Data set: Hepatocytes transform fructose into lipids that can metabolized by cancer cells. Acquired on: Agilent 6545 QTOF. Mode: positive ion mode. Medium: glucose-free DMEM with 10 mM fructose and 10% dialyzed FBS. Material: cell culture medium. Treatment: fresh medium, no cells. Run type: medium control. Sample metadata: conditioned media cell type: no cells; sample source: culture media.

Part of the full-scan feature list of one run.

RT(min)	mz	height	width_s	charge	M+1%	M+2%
25.95	515.4	1.3e3	6	-	-	-
26.03	529.4	6.4e2	17	-	-	-
26.05	515.4	1.4e3	10	-	-	-
26.13	283.3	9.9e2	15	-	-	-
26.17	515.4	1.2e3	2	-	-	-
26.20	515.4	1.3e3	12	-	-	-
26.37	239.2	6.0e2	29	-	-	-
26.41	529.4	6.4e2	26	-	-	-
26.46	283.3	9.3e2	13	-	-	-
26.48	502.4	5.9e2	19	-	-	-
26.58	283.3	1.1e3	8	-	-	-
26.62	515.4	1.4e3	23	-	-	-
26.63	283.3	8.1e2	3	-	-	-
26.69	283.3	8.6e2	4	-	-	-
26.72	529.4	5.7e2	19	-	-	-
26.74	283.3	1.1e3	3	-	-	-
26.77	515.4	1.3e3	6	-	-	-
26.79	283.3	7.8e2	4	-	-	-
26.88	515.4	1.1e3	3	-	-	-
